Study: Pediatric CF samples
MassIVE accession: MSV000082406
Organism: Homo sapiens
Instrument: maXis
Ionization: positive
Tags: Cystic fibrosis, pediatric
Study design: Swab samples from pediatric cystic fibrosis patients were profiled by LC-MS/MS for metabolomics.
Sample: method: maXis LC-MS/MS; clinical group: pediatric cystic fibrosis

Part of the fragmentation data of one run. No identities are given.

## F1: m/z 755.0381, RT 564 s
117.0881 665
175.1290 999
186.1206 618
215.1413 383
233.1722 912
244.1641 365
273.1883 333
291.2139 440
389.2463 419
447.2899 724

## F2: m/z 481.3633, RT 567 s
161.0909 119
166.1217 78
167.1435 93
189.0843 80
200.9916 82
219.2034 88
337.0987 135
479.3433 999
479.4020 98
481.3635 259

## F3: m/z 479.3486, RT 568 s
147.1132 63
171.1323 69
189.0818 60
208.1017 67
276.0897 78
293.2365 61
337.0980 59
421.3521 83
477.3475 90
479.3483 999

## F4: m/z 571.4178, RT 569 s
81.0640 96
190.1032 95
217.1163 99
253.1408 93
261.1060 111
337.1059 235
554.4438 197
569.4148 164
569.4524 168
571.4169 999

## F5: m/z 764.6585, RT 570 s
283.2625 999
284.2688 196
337.1007 362
365.1341 165
377.3429 112
584.5021 108
601.4844 100
761.5564 236
762.4094 113
762.5331 100

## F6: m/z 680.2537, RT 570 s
197.1421 28
265.2022 29
337.1005 431
338.1023 57
365.1347 999
366.1356 276
367.1393 50
662.6157 26
677.4512 55
678.4559 45

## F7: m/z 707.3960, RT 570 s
313.0158 45
321.2421 34
337.1178 33
365.1328 565
366.1367 116
505.3317 32
577.2646 65
651.3354 82
705.3876 57
707.3967 999

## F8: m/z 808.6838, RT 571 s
136.0805 61
270.0000 62
283.2599 999
284.2577 65
296.2584 68
415.3408 66
606.5487 54
805.5709 103
806.5804 72
808.6806 149

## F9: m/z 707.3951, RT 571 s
313.0173 36
337.1018 34
365.1333 298
366.1346 94
521.2014 37
533.2667 33
577.2628 66
651.3318 164
652.3341 56
707.3956 999

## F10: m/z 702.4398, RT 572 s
223.0241 113
249.0035 87
267.0106 100
276.9970 76
295.0054 999
296.0088 80
313.0171 556
314.0197 85
369.0799 308
425.1405 168

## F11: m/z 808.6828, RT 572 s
177.1061 277
283.2613 999
284.2639 191
337.1011 150
365.1289 361
493.3430 181
625.5449 104
805.5323 132
806.5359 134
808.6902 160

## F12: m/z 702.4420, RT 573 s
223.0194 233
249.0033 298
267.0101 121
295.0068 999
296.0061 159
313.0177 640
314.0219 131
331.0205 83
369.0793 206
425.1449 73

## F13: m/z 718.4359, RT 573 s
237.0021 185
264.9949 217
283.0045 235
293.0616 190
311.0004 201
337.1019 999
367.1446 188
423.2007 411
525.2636 264
715.4679 212

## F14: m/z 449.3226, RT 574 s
109.0960 79
119.0786 115
123.1108 79
161.0949 100
190.1638 96
355.3343 99
397.3409 86
415.3533 128
447.3231 721
449.3235 999

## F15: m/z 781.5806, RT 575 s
115.0734 487
117.0861 999
175.1288 742
186.1200 321
233.1725 839
291.2126 753
389.2435 405
779.4564 542
779.5127 419
781.5784 506

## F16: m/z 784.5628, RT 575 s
117.0869 999
175.1292 810
186.1203 420
233.1736 594
273.1824 405
291.2133 420
349.2578 451
389.2523 320
563.3830 312
784.5603 547

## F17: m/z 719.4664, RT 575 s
264.9964 312
283.2617 380
321.0574 220
337.1022 485
338.1030 196
367.1429 237
395.1382 247
667.3332 260
717.4851 400
719.4702 999

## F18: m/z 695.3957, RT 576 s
337.0947 39
361.2357 39
493.2612 46
521.2691 61
593.3312 85
621.3279 49
692.4841 40
693.3806 102
693.4567 173
695.3968 999

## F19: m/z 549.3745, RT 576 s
189.1063 221
211.0943 175
227.1256 336
228.1290 246
245.1348 135
341.3056 141
512.3920 131
547.3575 132
547.4014 140
549.3763 999

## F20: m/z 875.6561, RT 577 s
307.2389 62
365.1337 92
439.3572 999
440.3543 205
441.3583 112
449.2732 74
449.3213 430
450.3197 132
873.5850 91
873.6724 106

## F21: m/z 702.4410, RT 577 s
223.0189 224
248.9996 295
267.0120 348
295.0055 856
297.0221 555
313.0167 999
315.0302 501
323.0702 196
369.0789 279
425.1411 163

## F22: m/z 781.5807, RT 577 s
117.0873 639
157.1201 250
175.1283 900
186.1192 263
233.1723 999
291.2140 321
407.3011 283
447.2911 356
563.3789 250
621.4177 312

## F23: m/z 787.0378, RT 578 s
117.0876 226
186.1220 193
233.1725 194
291.2151 224
389.2486 207
447.2861 266
505.3359 187
563.3749 234
784.5581 329
787.0419 999

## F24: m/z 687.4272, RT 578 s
225.0356 448
229.0292 409
251.0161 188
255.0107 181
295.0076 377
297.0238 942
298.0210 352
301.0168 322
315.0328 999
685.4984 190

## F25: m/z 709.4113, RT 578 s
316.0385 28
365.1346 136
577.2611 35
579.2748 49
651.3343 88
652.3337 39
653.3513 89
654.3499 35
707.3973 537
709.4121 999

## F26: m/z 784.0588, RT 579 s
117.0866 844
175.1299 859
186.1198 440
233.1712 999
244.1639 386
273.1851 543
291.2126 542
389.2485 493
447.2899 491
784.0585 396

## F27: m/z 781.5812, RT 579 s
115.0708 329
117.0874 565
157.1191 350
175.1297 999
186.1214 441
233.1719 887
291.2162 548
447.2893 396
505.3336 340
563.3700 353

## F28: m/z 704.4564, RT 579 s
225.0381 166
248.9988 172
267.0106 114
295.0070 289
297.0214 994
298.0262 135
313.0168 346
315.0330 999
365.1319 210
371.0960 311

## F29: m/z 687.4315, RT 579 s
179.0319 150
211.0178 328
223.0166 132
297.0200 999
301.0211 159
313.0144 148
315.0334 921
316.0350 256
337.0979 124
371.0952 242

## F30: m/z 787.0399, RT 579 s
117.0863 372
186.1212 443
233.1731 321
389.2513 480
447.2882 561
505.3333 443
563.3788 332
784.0525 376
784.5627 359
787.0342 999

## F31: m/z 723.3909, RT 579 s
337.1008 66
424.2118 35
611.2708 58
667.3282 215
668.3352 48
669.3478 28
721.4080 140
721.4662 22
721.5078 26
723.3930 999

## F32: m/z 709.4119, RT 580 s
337.1026 203
338.1041 31
365.1340 171
366.1425 35
579.2765 65
651.3352 82
652.3390 37
653.3474 75
707.3966 604
709.4109 999

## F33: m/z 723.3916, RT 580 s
283.2551 30
323.1493 18
337.1023 79
424.2037 19
611.2651 33
667.3321 169
668.3330 59
669.3271 28
721.4075 80
723.3917 999

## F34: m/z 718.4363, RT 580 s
236.9988 174
239.0889 353
293.0642 153
295.1516 220
323.1462 421
397.2192 238
423.1993 999
424.2056 152
497.2673 159
525.2712 164

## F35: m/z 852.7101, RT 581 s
133.0825 70
175.1337 61
283.2619 999
284.2634 225
305.2430 73
310.2830 68
325.2360 81
479.3505 86
808.0068 79
852.7175 157

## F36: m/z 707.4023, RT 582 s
297.0222 209
315.0304 162
316.0370 56
337.1021 999
338.1078 199
365.1345 253
366.1371 56
371.0882 51
651.3434 64
707.3983 496

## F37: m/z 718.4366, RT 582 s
149.0219 273
267.0820 294
281.0260 299
283.2578 548
311.0048 367
323.1467 261
325.1967 349
393.3003 793
397.2189 281
423.1994 999

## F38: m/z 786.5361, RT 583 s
117.0851 165
186.1202 274
233.1752 125
393.2946 999
394.3030 237
413.2631 416
414.2657 215
784.0579 136
784.5539 145
786.5327 433

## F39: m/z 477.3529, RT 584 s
87.0397 20
121.0968 16
135.1137 20
159.1116 17
299.0742 21
375.3101 17
415.3609 16
444.3561 22
463.3110 16
477.3534 999

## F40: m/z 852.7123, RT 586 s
133.0833 56
177.1091 49
183.2103 82
253.1964 41
283.2605 999
284.2656 217
291.2212 72
365.1373 38
850.6168 47
852.7129 373

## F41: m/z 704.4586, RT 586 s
297.0226 999
315.0335 821
316.0378 151
337.1037 504
365.1341 847
366.1399 196
371.0997 149
415.2304 117
483.2176 124
497.3785 133

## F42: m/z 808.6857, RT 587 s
117.0877 166
133.0857 126
157.1211 83
283.2607 999
284.2655 120
365.1335 80
465.3353 105
491.3726 92
806.5866 83
808.6859 155

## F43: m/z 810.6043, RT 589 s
117.0876 420
157.1189 440
175.1297 779
233.1719 432
283.2624 978
291.2147 393
389.2662 330
447.2830 326
808.6823 999
810.6027 270

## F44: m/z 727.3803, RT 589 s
199.1449 80
227.1260 155
337.1030 999
338.1068 376
413.2679 73
465.3419 65
483.3629 77
599.4258 116
600.4264 137
725.5921 396

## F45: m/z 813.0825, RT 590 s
117.0871 838
175.1304 999
215.1587 349
233.1712 871
244.1637 440
273.1900 372
291.2163 491
389.2437 340
407.2982 477
813.0814 448

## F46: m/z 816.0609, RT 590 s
175.1300 351
186.1237 248
233.1698 235
389.2532 252
447.2926 255
679.4669 262
813.5826 446
813.6347 280
814.0866 242
816.0601 999

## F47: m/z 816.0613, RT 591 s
175.1298 445
186.1190 303
447.2910 460
505.3370 297
563.3807 365
621.4114 309
737.4946 297
813.5848 785
813.6351 488
816.0593 999

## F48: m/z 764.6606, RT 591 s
133.0831 83
177.1099 54
283.2609 999
284.2644 158
337.1009 53
365.1340 41
449.3422 38
761.5203 84
762.4554 37
764.6578 54

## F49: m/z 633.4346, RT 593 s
194.1246 108
209.0711 127
211.0941 173
279.2327 126
283.2619 181
307.1479 141
477.3590 233
631.4159 446
631.5103 107
633.4327 999

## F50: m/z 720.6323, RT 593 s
117.0890 119
283.2620 999
284.2611 184
337.1060 144
380.2445 75
599.4293 91
717.4615 112
717.5288 97
718.4865 96
718.5328 107

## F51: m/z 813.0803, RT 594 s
115.0711 514
117.0870 943
175.1286 999
186.1212 790
233.1722 750
244.1618 461
291.2145 716
389.2498 502
447.2917 493
813.0778 503

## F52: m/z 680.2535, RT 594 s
337.1005 373
338.1058 77
365.1334 999
366.1360 210
367.1393 25
677.4703 26
678.4745 30

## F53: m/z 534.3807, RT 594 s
165.0873 61
211.1693 67
249.1058 53
278.2448 49
297.2246 52
337.0992 52
355.2838 54
531.3881 159
532.4329 51
534.3798 999

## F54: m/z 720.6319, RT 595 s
283.2614 999
284.2697 234
337.0983 99
338.1055 82
368.2773 87
409.2603 90
717.4825 167
717.5568 83
718.4960 93
720.6327 107

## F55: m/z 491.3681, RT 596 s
95.0459 62
122.1004 69
149.0919 86
157.0136 52
210.1339 54
217.1551 56
235.1285 192
489.3011 66
489.3492 91
491.3705 999

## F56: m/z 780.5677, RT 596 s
175.1274 772
233.1750 324
323.2582 326
337.0984 970
365.1348 999
389.2628 352
777.5087 470
778.5144 956
778.6385 357
780.5635 743

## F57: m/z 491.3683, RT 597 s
93.0659 65
125.0586 57
150.0970 59
209.1126 57
235.1122 46
235.1423 79
308.1298 44
456.3713 43
489.3547 186
491.3694 999

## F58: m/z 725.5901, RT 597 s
115.0701 105
161.1378 97
175.1279 139
181.0776 96
283.2614 326
337.1022 185
438.7907 84
505.3231 115
723.5056 99
725.5856 999

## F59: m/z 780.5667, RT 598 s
115.0725 580
117.0816 397
233.1715 616
323.2509 365
337.0985 382
365.1377 999
563.3726 365
777.5306 463
778.6222 431
778.6606 376

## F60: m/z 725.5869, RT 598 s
175.1308 76
283.2627 92
337.1010 95
505.3421 142
563.3734 158
568.4972 98
679.4636 108
723.5269 108
723.5823 80
725.5887 999

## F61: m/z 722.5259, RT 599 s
117.0884 185
233.1728 135
283.2598 999
284.2577 169
291.2143 165
719.4903 283
719.5571 134
720.4760 197
720.5227 134
720.6321 657

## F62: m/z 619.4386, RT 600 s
197.0753 191
211.1660 153
283.2606 276
284.2585 152
311.3004 141
319.2182 124
337.2308 127
445.3383 165
617.4412 683
619.4387 999

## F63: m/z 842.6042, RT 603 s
157.1200 909
175.1293 662
233.1750 908
291.2163 660
331.2256 611
365.1351 613
429.3666 559
563.3732 608
839.6533 562
842.6085 999

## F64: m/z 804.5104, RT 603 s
283.2607 999
337.1048 212
341.0131 609
359.0219 247
365.1357 342
415.0868 336
437.2158 162
471.1467 195
527.2093 219
801.5421 361

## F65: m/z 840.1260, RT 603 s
117.0867 86
157.1228 75
175.1283 140
233.1723 127
273.1826 95
357.7676 74
407.2955 62
505.3396 62
837.4577 999
838.4589 345

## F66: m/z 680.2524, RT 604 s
225.1846 20
337.1004 355
338.1015 59
365.1341 999
366.1354 150
367.1417 25
677.4525 22
678.5967 35

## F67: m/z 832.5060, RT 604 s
309.2767 660
310.2753 334
335.1465 277
407.1338 214
481.2014 254
537.2677 999
538.2656 403
639.3350 609
640.3389 218
829.6425 241

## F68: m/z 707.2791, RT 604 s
213.1589 67
255.1591 70
311.2893 57
365.1333 999
366.1343 213
367.1347 53
369.2369 45
704.5090 91
705.4882 85
705.5918 74

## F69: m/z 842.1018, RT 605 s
157.1184 647
175.1296 865
186.1205 540
215.1402 510
233.1716 939
273.1875 533
563.3784 509
839.4583 738
839.6447 457
842.1019 999

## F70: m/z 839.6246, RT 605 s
117.0879 276
157.1179 269
175.1307 312
215.1412 195
233.1720 398
273.1843 140
291.2155 200
367.2697 172
389.2507 149
837.4613 999

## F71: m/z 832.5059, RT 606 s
175.1318 154
309.2752 599
481.2097 315
537.2658 999
538.2693 289
583.2747 145
639.3347 843
640.3353 265
829.6289 268
830.6320 144

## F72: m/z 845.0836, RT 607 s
186.1209 452
215.1442 293
244.1609 327
302.2062 240
505.3332 288
563.3755 280
842.1042 303
842.6003 520
843.1077 343
845.0806 999

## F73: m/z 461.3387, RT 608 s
111.0777 71
144.0773 58
177.0450 66
189.1589 113
201.1593 64
327.2936 58
379.3317 82
443.3214 188
444.3288 102
461.3348 999

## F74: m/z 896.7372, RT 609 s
191.1375 98
199.1290 93
233.1703 88
283.2597 999
284.2672 210
461.3419 83
471.2935 104
893.6188 95
893.7029 86
896.7366 523

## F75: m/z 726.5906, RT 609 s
189.1613 87
251.1568 54
351.2266 68
389.2487 91
397.3996 86
415.2815 59
554.3658 66
563.3857 91
724.5611 117
726.5918 999

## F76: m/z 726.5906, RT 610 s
181.1214 76
284.2652 91
285.2673 127
438.2872 85
438.7909 72
496.3280 93
621.4156 78
670.9539 119
723.5919 95
726.5867 999

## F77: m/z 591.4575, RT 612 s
113.0862 76
168.1138 86
183.0953 128
193.1509 79
195.1010 97
281.2630 77
527.4009 73
588.4678 73
589.4325 326
591.4570 999

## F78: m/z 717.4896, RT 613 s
115.0700 56
117.0872 36
283.2614 999
284.2618 57
297.2756 38
337.1002 75
433.2094 35
561.4066 36
715.4801 65
717.4859 209

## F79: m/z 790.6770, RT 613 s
133.0813 93
309.2777 999
310.2789 228
337.1039 193
365.1378 574
366.1397 145
787.5449 144
787.6183 99
788.5381 129
790.6734 151

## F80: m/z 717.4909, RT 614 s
175.1331 56
283.2599 999
284.2630 137
325.2024 39
337.1085 92
561.4095 60
562.4169 37
715.4752 91
715.5338 49
717.4915 371

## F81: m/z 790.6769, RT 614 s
309.2750 999
310.2769 156
311.2915 286
337.1009 104
365.1309 91
655.4399 89
786.6077 107
787.5238 181
788.5463 125
790.6720 152

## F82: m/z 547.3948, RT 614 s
112.0720 88
121.0934 90
155.1052 98
173.1203 108
199.1715 99
284.2672 156
337.1012 189
338.1080 133
545.3458 150
547.3899 999

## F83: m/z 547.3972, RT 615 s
105.0142 59
107.0800 54
123.0937 67
125.0918 54
177.1236 56
283.2661 116
319.2116 54
337.1006 179
545.3680 86
547.3973 999

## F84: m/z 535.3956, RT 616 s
159.1127 104
319.2193 95
337.0995 110
360.3287 86
422.2867 85
446.3943 84
533.3313 93
533.3915 191
533.4276 130
535.3934 999

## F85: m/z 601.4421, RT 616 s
119.0810 65
233.0789 69
317.1717 999
318.1788 231
319.1842 159
345.2073 75
365.1394 100
403.2462 61
599.4234 315
599.4860 144

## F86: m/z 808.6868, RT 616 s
283.2617 999
284.2650 175
285.2677 32
315.2839 23
337.1003 37
338.1200 24
365.1336 37
491.3701 28
806.5760 53
808.6819 128

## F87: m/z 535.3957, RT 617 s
79.0494 70
131.0821 125
133.0917 102
148.0820 98
235.0937 75
271.1489 82
531.3557 84
532.4312 76
533.3895 181
535.3935 999

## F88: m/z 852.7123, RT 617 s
115.0723 82
117.0852 74
133.0847 79
283.2603 999
284.2646 215
291.2142 86
356.2820 76
849.6732 88
850.6063 95
852.7151 348

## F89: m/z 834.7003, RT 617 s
233.1117 289
309.2772 665
310.2838 147
337.1013 499
338.1067 137
517.3857 999
518.3912 570
519.3959 116
831.5590 86
834.7054 158

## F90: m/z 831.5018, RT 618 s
233.1117 407
309.2762 274
310.2825 71
337.1041 410
338.1090 92
517.3868 999
518.3837 255
519.4042 71
829.5593 159
829.6285 105

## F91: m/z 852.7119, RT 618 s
85.0977 43
115.0700 52
117.0846 64
199.1665 88
283.2596 999
284.2665 182
568.4479 55
791.5700 42
849.5945 57
852.7099 229

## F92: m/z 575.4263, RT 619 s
95.0823 109
269.2440 118
283.2642 166
317.1731 147
319.1864 984
320.1883 180
337.1044 349
365.1324 206
573.4035 195
575.4219 999

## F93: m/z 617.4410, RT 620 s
269.2476 43
283.2587 165
284.2625 48
333.1647 182
334.1737 58
335.1816 52
335.2222 63
411.3628 45
615.4191 178
617.4382 999

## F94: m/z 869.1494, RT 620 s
115.0709 552
117.0874 337
157.1174 421
175.1298 999
233.1740 767
270.7076 608
273.1872 557
291.2117 302
708.6511 426
737.5028 247

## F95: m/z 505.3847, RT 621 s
119.0824 21
130.0204 22
143.0818 22
153.0516 22
214.0892 27
245.1099 22
338.1037 27
503.2692 22
503.3623 50
505.3839 999

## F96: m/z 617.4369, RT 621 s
283.2578 98
284.2672 25
311.2875 40
331.1450 51
333.1649 301
334.1664 49
335.2117 45
411.3661 46
615.4214 75
617.4354 999

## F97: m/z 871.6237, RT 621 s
117.0875 363
157.1202 348
175.1299 740
215.1444 451
233.1709 868
244.1638 336
291.2117 332
447.2914 285
869.1430 567
871.6162 999

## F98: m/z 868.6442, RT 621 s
117.0867 873
157.1168 965
175.1283 999
215.1422 606
233.1688 895
244.1664 578
291.2121 611
389.2542 503
865.6709 492
868.6326 574

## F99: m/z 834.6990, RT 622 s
233.1115 187
309.2729 999
310.2836 144
337.1006 165
517.3906 216
519.3896 93
549.4239 84
652.5759 94
831.5665 106
834.7013 482

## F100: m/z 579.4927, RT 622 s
95.0824 75
185.1516 249
195.1077 83
267.1560 189
285.2661 131
293.1705 118
563.3705 99
576.3831 96
577.4277 142
579.4948 999

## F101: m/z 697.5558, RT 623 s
159.1134 146
207.1090 108
262.2546 144
309.2746 139
369.2415 96
415.2124 101
417.2175 96
694.5686 93
695.5378 393
697.5560 999

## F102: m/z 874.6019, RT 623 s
117.0875 391
157.1202 380
175.1293 475
233.1726 400
389.2487 411
505.3377 444
871.1255 689
871.6240 540
872.1271 676
874.6038 999

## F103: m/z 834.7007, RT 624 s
133.0841 115
239.1980 106
309.2767 999
310.2820 313
311.2872 121
365.1320 164
519.3825 143
652.5905 180
831.5844 137
834.7080 418

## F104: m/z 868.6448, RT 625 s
117.0863 555
157.1182 425
175.1299 999
186.1195 487
233.1721 721
270.7066 408
273.1837 366
291.2146 437
331.2277 370
868.6452 782

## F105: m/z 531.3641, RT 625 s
138.1356 41
151.0312 35
177.1689 35
338.1062 31
366.3434 35
375.2910 103
377.2936 35
529.2015 31
529.4608 41
531.3654 999

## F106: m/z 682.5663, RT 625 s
282.2745 32
291.1536 30
337.1021 414
338.1051 196
339.1061 41
365.1332 999
366.1389 408
679.4954 56
679.5710 59
682.5631 394

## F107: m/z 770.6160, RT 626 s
199.1689 162
207.1068 70
269.1794 73
284.2652 125
337.1136 124
766.6830 80
767.5842 140
768.5886 82
768.6375 69
770.6142 999

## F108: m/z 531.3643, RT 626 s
101.0572 82
111.1155 45
158.9684 62
185.1523 158
189.0184 46
233.1056 71
247.1277 69
328.2446 42
375.2863 83
531.3680 999

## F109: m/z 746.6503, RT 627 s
293.2398 56
299.1985 57
309.2782 999
310.2779 250
311.2912 211
312.2908 139
337.1039 80
743.5013 118
743.5795 74
746.6480 69

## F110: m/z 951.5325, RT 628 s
87.0392 106
157.1240 91
312.9803 68
873.6003 105
896.4830 66
947.5200 68
948.6659 116
949.5579 148
949.7162 85
951.5277 999

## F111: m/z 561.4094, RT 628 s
124.0807 92
188.0164 58
205.1482 63
242.2323 70
255.2269 68
277.1367 110
492.3795 58
559.3940 118
559.5148 722
561.4083 999

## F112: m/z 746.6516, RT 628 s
175.1309 119
226.9502 128
307.2651 113
309.2775 999
310.2788 186
311.2905 452
312.2953 126
353.3051 118
744.5820 141
746.6459 130

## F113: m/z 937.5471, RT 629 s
307.2616 33
308.2688 22
395.0243 42
469.0900 33
525.1566 27
527.1694 31
935.5367 441
935.6610 22
935.7438 28
937.5474 999

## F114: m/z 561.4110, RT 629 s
109.0581 39
133.0558 39
153.0858 39
167.1004 46
255.2313 104
310.3179 37
559.3882 135
559.4801 59
559.5203 172
561.4102 999

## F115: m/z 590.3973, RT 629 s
175.1289 272
215.1432 309
307.1841 258
389.2482 336
447.2917 720
505.3439 268
563.3730 284
587.5418 432
588.5613 320
590.3979 999

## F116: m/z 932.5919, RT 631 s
393.0011 263
395.0218 999
411.0168 334
413.0348 861
467.0777 232
469.0919 568
525.1615 543
526.1563 196
655.2999 240
711.3564 245

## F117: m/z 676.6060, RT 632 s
283.2604 999
284.2634 175
285.2686 38
337.1022 398
338.1046 56
365.1336 876
366.1358 133
673.4431 24
674.4778 32

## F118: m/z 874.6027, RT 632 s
175.1294 433
244.1633 408
447.2890 484
561.4100 630
621.4174 498
737.5002 443
871.1244 963
871.6262 766
872.1237 642
874.6050 999
